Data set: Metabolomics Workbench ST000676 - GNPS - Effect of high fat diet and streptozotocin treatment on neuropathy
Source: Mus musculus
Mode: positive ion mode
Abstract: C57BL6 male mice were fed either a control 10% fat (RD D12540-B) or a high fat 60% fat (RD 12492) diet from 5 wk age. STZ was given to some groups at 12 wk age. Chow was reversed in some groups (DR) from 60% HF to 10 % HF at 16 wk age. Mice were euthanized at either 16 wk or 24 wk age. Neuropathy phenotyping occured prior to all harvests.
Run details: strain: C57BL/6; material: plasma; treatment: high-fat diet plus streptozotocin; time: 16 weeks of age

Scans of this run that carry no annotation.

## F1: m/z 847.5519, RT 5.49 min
* 219.1759 (I=5)
* 334.1731 (I=1)
* 552.3431 (I=8)
* 612.3480 (I=1)
* 623.5087 (I=1)
* 770.5000 (I=7)
* 770.5284 (I=3)
* 774.4706 (I=2)
* 780.5645 (I=1)
* 787.5179 (I=11)
* 788.4901 (I=2)
* 817.4991 (I=1)
* 830.5264 (I=11)
* 847.5579 (I=100)

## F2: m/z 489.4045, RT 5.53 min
* 59.0627 (I=11)
* 99.0897 (I=3)
* 165.0833 (I=3)
* 233.1546 (I=2)
* 317.1135 (I=2)
* 328.2574 (I=1)
* 364.3542 (I=7)
* 373.3030 (I=1)
* 429.3713 (I=15)
* 437.7357 (I=2)
* 489.4019 (I=100)

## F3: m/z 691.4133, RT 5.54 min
* 184.0725 (I=100)
* 185.0758 (I=34)
* 186.0758 (I=14)
* 301.1390 (I=31)
* 413.2644 (I=93)
* 673.5497 (I=5)
* 689.3530 (I=2)
* 691.4108 (I=44)

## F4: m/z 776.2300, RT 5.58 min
* 184.0729 (I=6)
* 281.0501 (I=12)
* 297.0812 (I=5)
* 341.0165 (I=9)
* 355.0689 (I=30)
* 371.1016 (I=31)
* 429.0881 (I=17)
* 445.1190 (I=20)
* 503.1075 (I=11)
* 519.1417 (I=5)
* 593.4538 (I=16)
* 717.4467 (I=15)
* 741.1942 (I=13)
* 776.2322 (I=100)

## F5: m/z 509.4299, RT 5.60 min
* 59.0628 (I=29)
* 71.0850 (I=1)
* 119.0276 (I=6)
* 165.0926 (I=3)
* 177.0866 (I=2)
* 275.1931 (I=1)
* 279.1878 (I=1)
* 301.1417 (I=9)
* 307.2326 (I=2)
* 391.2902 (I=3)
* 409.3344 (I=7)
* 451.3486 (I=2)
* 451.3788 (I=17)
* 509.4281 (I=100)

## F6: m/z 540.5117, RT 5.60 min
* 59.0611 (I=24)
* 59.0654 (I=44)
* 59.0763 (I=6)
* 88.1157 (I=57)
* 89.1158 (I=14)
* 179.1001 (I=5)
* 262.1155 (I=12)
* 496.3139 (I=100)
* 502.3309 (I=34)

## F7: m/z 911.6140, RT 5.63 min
* 516.3120 (I=1)
* 517.3026 (I=1)
* 643.4665 (I=1)
* 643.4835 (I=1)
* 753.5091 (I=1)
* 767.4456 (I=1)
* 767.4720 (I=1)
* 780.5373 (I=1)
* 826.5359 (I=17)
* 827.5270 (I=1)
* 829.5034 (I=1)
* 853.5667 (I=1)
* 867.5251 (I=4)
* 911.6108 (I=100)

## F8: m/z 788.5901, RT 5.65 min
* 184.0723 (I=12)
* 730.5312 (I=100)

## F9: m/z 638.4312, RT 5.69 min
* 88.1133 (I=16)
* 223.0509 (I=3)
* 271.2065 (I=2)
* 279.1125 (I=3)
* 335.1753 (I=4)
* 453.1267 (I=4)
* 509.1836 (I=18)
* 565.2468 (I=14)
* 621.3035 (I=100)
* 638.4266 (I=94)

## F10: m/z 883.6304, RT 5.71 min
* 100.1124 (I=5)
* 184.0717 (I=1)
* 446.1592 (I=1)
* 665.3234 (I=1)
* 756.5404 (I=1)
* 781.5312 (I=1)
* 781.5630 (I=2)
* 782.5592 (I=10)
* 883.6264 (I=100)

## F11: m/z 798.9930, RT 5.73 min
* 149.0246 (I=23)
* 167.0305 (I=10)
* 184.0712 (I=50)
* 185.0727 (I=6)
* 261.1563 (I=3)
* 391.2870 (I=100)
* 391.3101 (I=9)
* 392.2636 (I=16)
* 392.2981 (I=3)
* 739.4938 (I=22)
* 757.5523 (I=13)
* 778.5183 (I=6)
* 781.5338 (I=6)

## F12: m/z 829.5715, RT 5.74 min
* 184.0736 (I=9)
* 219.1739 (I=1)
* 552.5016 (I=1)
* 624.5067 (I=1)
* 645.4783 (I=1)
* 646.4822 (I=3)
* 756.5578 (I=11)
* 770.4762 (I=3)
* 778.5459 (I=1)
* 806.5425 (I=1)
* 829.5727 (I=100)

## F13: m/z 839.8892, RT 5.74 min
* 184.0739 (I=11)
* 756.5523 (I=9)
* 780.5531 (I=7)
* 781.5549 (I=100)
* 782.5615 (I=2)
* 826.5373 (I=4)

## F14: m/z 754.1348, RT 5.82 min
* 184.0732 (I=100)
* 185.0753 (I=11)
* 542.4918 (I=8)
* 543.4938 (I=9)
* 666.4821 (I=12)
* 667.4819 (I=19)
* 668.4841 (I=9)
* 703.5715 (I=32)
* 704.5777 (I=52)
* 705.5818 (I=34)
* 725.5590 (I=55)
* 726.5587 (I=71)
* 727.5585 (I=42)
* 744.4648 (I=9)

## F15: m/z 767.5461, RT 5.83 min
* 184.0722 (I=8)
* 595.4650 (I=2)
* 626.5198 (I=15)
* 644.4445 (I=3)
* 703.5695 (I=2)
* 705.5809 (I=2)
* 708.5012 (I=2)
* 719.4479 (I=1)
* 725.5586 (I=5)
* 726.5541 (I=5)
* 727.5491 (I=3)
* 756.5554 (I=21)
* 757.5591 (I=3)
* 767.5453 (I=100)

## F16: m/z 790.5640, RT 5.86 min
* 184.0733 (I=18)
* 601.5179 (I=1)
* 607.4727 (I=2)
* 649.5151 (I=2)
* 703.5710 (I=35)
* 731.4634 (I=3)
* 756.5530 (I=5)
* 757.5562 (I=5)
* 778.5265 (I=2)
* 780.5544 (I=2)
* 781.5546 (I=2)
* 782.5656 (I=3)
* 783.5638 (I=2)
* 790.5632 (I=100)

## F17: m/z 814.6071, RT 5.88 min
* 184.0729 (I=13)
* 673.5101 (I=4)
* 756.5535 (I=100)
* 806.5669 (I=14)
* 814.5980 (I=31)

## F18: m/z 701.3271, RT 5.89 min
* 120.0844 (I=5)
* 184.0746 (I=100)
* 415.3277 (I=12)
* 550.4124 (I=24)
* 641.4664 (I=11)
* 684.4498 (I=15)
* 684.4939 (I=49)

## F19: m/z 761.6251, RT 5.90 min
* 184.0738 (I=22)
* 703.5745 (I=100)
* 761.6190 (I=25)

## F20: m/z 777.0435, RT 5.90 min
* 184.0743 (I=13)
* 542.4860 (I=6)
* 542.5042 (I=4)
* 645.4848 (I=9)
* 645.5179 (I=3)
* 666.4749 (I=16)
* 666.5020 (I=8)
* 703.5794 (I=3)
* 725.5568 (I=100)
* 726.5601 (I=11)
* 726.5762 (I=5)
* 756.5643 (I=6)
* 769.4801 (I=13)
* 770.4991 (I=4)

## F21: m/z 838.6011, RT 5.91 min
* 184.0734 (I=12)
* 780.5541 (I=100)
* 838.6010 (I=39)

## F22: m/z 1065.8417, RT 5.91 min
* 184.0727 (I=14)
* 666.4762 (I=4)
* 703.5781 (I=100)
* 704.5646 (I=5)
* 704.5884 (I=5)
* 725.5570 (I=60)
* 726.5507 (I=4)
* 726.5808 (I=5)
* 745.4670 (I=2)
* 782.5552 (I=6)
* 1065.8492 (I=29)

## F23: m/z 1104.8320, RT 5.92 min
* 184.0727 (I=13)
* 666.4783 (I=18)
* 703.5706 (I=100)
* 705.5837 (I=5)
* 725.5525 (I=95)
* 726.5122 (I=6)
* 726.5537 (I=29)
* 727.5759 (I=8)
* 728.5202 (I=6)
* 780.5248 (I=7)
* 804.5339 (I=7)
* 804.5594 (I=11)
* 806.5519 (I=5)
* 1104.8221 (I=57)

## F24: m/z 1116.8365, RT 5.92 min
* 543.4904 (I=3)
* 666.4788 (I=9)
* 666.5068 (I=3)
* 667.4843 (I=7)
* 668.4899 (I=2)
* 703.5677 (I=4)
* 703.5886 (I=3)
* 725.5575 (I=97)
* 726.5594 (I=44)
* 727.5637 (I=5)
* 744.5524 (I=2)
* 804.5521 (I=16)
* 805.5471 (I=9)
* 1116.8369 (I=100)

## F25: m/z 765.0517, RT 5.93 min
* 184.0734 (I=18)
* 542.4883 (I=8)
* 621.4836 (I=10)
* 624.4992 (I=3)
* 666.4826 (I=23)
* 667.4833 (I=3)
* 706.5378 (I=44)
* 707.5446 (I=28)
* 725.5502 (I=100)
* 726.5552 (I=18)
* 744.5558 (I=4)
* 745.4723 (I=11)
* 756.5515 (I=42)
* 765.0492 (I=25)

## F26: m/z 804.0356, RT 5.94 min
* 146.9818 (I=5)
* 184.0732 (I=26)
* 599.4968 (I=15)
* 621.4839 (I=71)
* 745.4759 (I=100)
* 746.5629 (I=5)
* 778.5350 (I=3)
* 779.5328 (I=2)
* 782.5627 (I=5)
* 783.5706 (I=8)
* 784.5765 (I=4)
* 801.9841 (I=5)

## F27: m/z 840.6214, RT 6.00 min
* 184.0733 (I=12)
* 657.4837 (I=3)
* 781.4778 (I=4)
* 782.5688 (I=100)

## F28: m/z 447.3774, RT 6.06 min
* 135.0816 (I=4)
* 138.0636 (I=2)
* 149.0249 (I=12)
* 163.0745 (I=3)
* 163.1124 (I=3)
* 165.0915 (I=31)
* 166.0992 (I=5)
* 167.0291 (I=3)
* 219.1403 (I=3)
* 233.1590 (I=9)
* 405.3640 (I=8)
* 429.3728 (I=57)
* 430.3784 (I=9)
* 447.3813 (I=100)

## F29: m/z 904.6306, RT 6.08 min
* 341.3058 (I=6)
* 627.5332 (I=100)
* 887.5638 (I=19)

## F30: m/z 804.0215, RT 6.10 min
* 184.0721 (I=100)
* 185.0732 (I=13)
* 220.1736 (I=7)
* 413.2698 (I=14)
* 414.2609 (I=14)
* 621.4971 (I=13)
* 663.5243 (I=5)
* 744.4443 (I=8)
* 745.4609 (I=17)
* 782.5599 (I=17)
* 783.5568 (I=29)
* 783.5920 (I=28)
* 784.5521 (I=11)
* 784.5871 (I=20)

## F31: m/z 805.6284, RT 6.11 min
* 125.0005 (I=2)
* 184.0732 (I=100)
* 803.9940 (I=6)

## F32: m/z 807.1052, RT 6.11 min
* 86.0977 (I=5)
* 125.0002 (I=11)
* 166.0630 (I=2)
* 184.0729 (I=100)
* 184.8568 (I=3)
* 184.9622 (I=4)
* 185.0748 (I=15)
* 496.3402 (I=4)
* 803.9980 (I=6)
* 804.9976 (I=6)

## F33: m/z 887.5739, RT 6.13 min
* 341.3031 (I=10)
* 627.5338 (I=100)
* 887.5640 (I=24)

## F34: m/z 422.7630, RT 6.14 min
* 163.0155 (I=3)
* 295.1961 (I=6)
* 367.1950 (I=100)
* 368.2029 (I=5)
* 419.2474 (I=6)
* 422.7617 (I=36)

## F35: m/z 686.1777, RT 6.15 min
* 149.0203 (I=6)
* 184.0759 (I=8)
* 223.0638 (I=15)
* 267.0020 (I=8)
* 279.1561 (I=6)
* 281.0514 (I=30)
* 297.0837 (I=8)
* 341.0142 (I=7)
* 355.0694 (I=77)
* 371.1015 (I=38)
* 391.2889 (I=24)
* 429.0797 (I=12)
* 431.0929 (I=6)
* 686.1830 (I=100)

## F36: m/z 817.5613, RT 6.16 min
* 184.0729 (I=20)
* 645.4820 (I=12)
* 646.4897 (I=2)
* 759.5677 (I=4)
* 769.4750 (I=15)
* 770.4810 (I=3)
* 806.5674 (I=100)
* 807.5671 (I=21)
* 808.5731 (I=4)
* 809.5748 (I=3)

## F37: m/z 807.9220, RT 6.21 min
* 124.9997 (I=5)
* 184.0729 (I=100)
* 185.0758 (I=29)
* 804.9905 (I=9)

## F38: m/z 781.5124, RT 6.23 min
* 146.9825 (I=9)
* 184.0739 (I=87)
* 575.5016 (I=5)
* 576.5062 (I=13)
* 597.4854 (I=17)
* 598.4889 (I=59)
* 621.4846 (I=16)
* 721.4794 (I=20)
* 722.4774 (I=82)
* 745.4822 (I=14)
* 758.5713 (I=100)
* 759.5766 (I=16)
* 760.5773 (I=6)
* 779.0686 (I=4)

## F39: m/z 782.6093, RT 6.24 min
* 86.0984 (I=5)
* 125.0008 (I=11)
* 184.0736 (I=100)
* 184.8579 (I=9)
* 184.9651 (I=6)
* 185.0666 (I=8)
* 185.1696 (I=6)
* 478.3299 (I=3)
* 496.3408 (I=10)
* 526.3303 (I=5)
* 599.4984 (I=3)
* 780.0767 (I=28)

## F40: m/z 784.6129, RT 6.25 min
* 86.0984 (I=2)
* 125.0010 (I=5)
* 184.0738 (I=100)
* 185.0769 (I=55)
* 186.0784 (I=28)
* 497.3455 (I=2)
* 782.0747 (I=13)

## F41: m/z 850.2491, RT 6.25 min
* 223.0641 (I=4)
* 281.0502 (I=9)
* 297.0819 (I=3)
* 341.0188 (I=12)
* 355.0666 (I=30)
* 371.1014 (I=25)
* 429.0872 (I=14)
* 445.1218 (I=8)
* 503.1027 (I=6)
* 519.1414 (I=4)
* 784.5803 (I=10)
* 792.5939 (I=2)
* 815.2294 (I=11)
* 850.2515 (I=100)

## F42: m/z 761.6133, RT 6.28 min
* 125.0000 (I=3)
* 184.0732 (I=100)
* 185.0762 (I=56)
* 186.0777 (I=45)
* 187.0806 (I=7)
* 759.1458 (I=9)

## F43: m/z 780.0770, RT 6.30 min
* 146.9811 (I=8)
* 184.0733 (I=26)
* 575.5015 (I=18)
* 597.4827 (I=71)
* 721.4750 (I=100)
* 758.5660 (I=50)
* 759.5692 (I=64)
* 760.5725 (I=29)

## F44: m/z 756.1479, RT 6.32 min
* 184.0721 (I=100)
* 185.0766 (I=9)
* 615.5471 (I=12)

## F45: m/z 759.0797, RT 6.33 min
* 86.0979 (I=4)
* 125.0002 (I=8)
* 184.0729 (I=100)
* 185.0753 (I=19)
* 496.3388 (I=3)
* 756.1479 (I=3)
* 757.1499 (I=5)

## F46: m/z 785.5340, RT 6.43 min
* 86.0976 (I=3)
* 125.0006 (I=8)
* 184.0733 (I=100)
* 185.0760 (I=44)
* 497.3430 (I=3)
* 783.0822 (I=20)

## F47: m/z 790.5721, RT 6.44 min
* 184.0735 (I=20)
* 550.3305 (I=1)
* 649.5186 (I=49)
* 788.0487 (I=1)
* 790.5648 (I=100)

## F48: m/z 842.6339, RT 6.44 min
* 184.0734 (I=11)
* 659.4976 (I=4)
* 783.4918 (I=5)
* 784.5824 (I=100)

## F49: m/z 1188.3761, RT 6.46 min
* 184.0729 (I=8)
* 747.4905 (I=5)
* 748.4965 (I=3)
* 749.4982 (I=2)
* 773.6031 (I=2)
* 784.5786 (I=100)
* 785.5872 (I=46)
* 786.5898 (I=13)
* 806.5638 (I=63)
* 807.5684 (I=63)
* 808.5769 (I=37)
* 809.5842 (I=5)
* 1188.3601 (I=55)

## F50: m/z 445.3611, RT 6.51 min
* 137.0567 (I=5)
* 151.0763 (I=4)
* 167.0717 (I=7)
* 185.1142 (I=8)
* 205.1165 (I=5)
* 263.1982 (I=9)
* 367.1948 (I=4)
* 385.3463 (I=10)
* 399.3600 (I=4)
* 403.3552 (I=43)
* 409.3596 (I=5)
* 417.3741 (I=13)
* 427.3519 (I=18)
* 445.3647 (I=100)

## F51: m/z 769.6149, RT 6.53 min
* 579.5338 (I=15)
* 580.5365 (I=100)
* 752.5515 (I=11)

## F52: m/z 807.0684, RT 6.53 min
* 146.9804 (I=2)
* 184.0736 (I=100)
* 185.0766 (I=5)
* 623.5002 (I=12)
* 624.5073 (I=14)
* 747.4929 (I=11)
* 748.4951 (I=19)
* 784.5836 (I=4)
* 785.5829 (I=2)
* 789.6234 (I=3)

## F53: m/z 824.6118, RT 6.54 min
* 184.0736 (I=11)
* 766.5730 (I=100)
* 824.6156 (I=43)

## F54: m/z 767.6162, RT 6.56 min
* 184.0730 (I=99)
* 185.0762 (I=17)
* 339.2877 (I=4)
* 340.2926 (I=4)
* 527.3353 (I=4)
* 582.5419 (I=5)
* 625.5138 (I=8)
* 626.5209 (I=100)
* 765.1240 (I=6)

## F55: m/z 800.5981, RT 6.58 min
* 184.0731 (I=11)
* 185.0756 (I=2)
* 186.0769 (I=2)
* 589.5555 (I=1)
* 614.5607 (I=1)
* 659.5520 (I=2)
* 740.5696 (I=2)
* 742.5671 (I=37)
* 772.5822 (I=7)
* 773.5879 (I=5)
* 794.5565 (I=3)
* 797.5978 (I=1)
* 800.5959 (I=100)

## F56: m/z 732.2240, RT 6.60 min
* 124.9982 (I=2)
* 184.0734 (I=100)
* 185.0758 (I=15)
* 714.5984 (I=3)

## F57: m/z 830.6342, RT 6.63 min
* 184.0728 (I=10)
* 647.4980 (I=4)
* 771.4915 (I=5)
* 772.5798 (I=100)
* 813.5536 (I=2)

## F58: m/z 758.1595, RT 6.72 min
* 184.0729 (I=100)
* 185.0761 (I=8)
* 740.6147 (I=2)

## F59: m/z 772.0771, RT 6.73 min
* 125.0004 (I=2)
* 146.9809 (I=2)
* 184.0732 (I=100)
* 185.0757 (I=13)
* 599.4987 (I=6)
* 600.5035 (I=5)
* 723.4932 (I=10)
* 724.4966 (I=8)
* 760.5811 (I=89)
* 761.5830 (I=92)
* 762.5886 (I=8)
* 772.0749 (I=16)

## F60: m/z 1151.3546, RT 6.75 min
* 184.0757 (I=14)
* 524.3583 (I=4)
* 651.5634 (I=6)
* 760.5869 (I=100)
* 761.5358 (I=4)
* 761.5826 (I=21)
* 782.5610 (I=96)
* 782.6265 (I=4)
* 783.5369 (I=3)
* 783.5620 (I=4)
* 783.6000 (I=3)
* 834.5994 (I=97)
* 835.6401 (I=3)
* 1151.3497 (I=35)
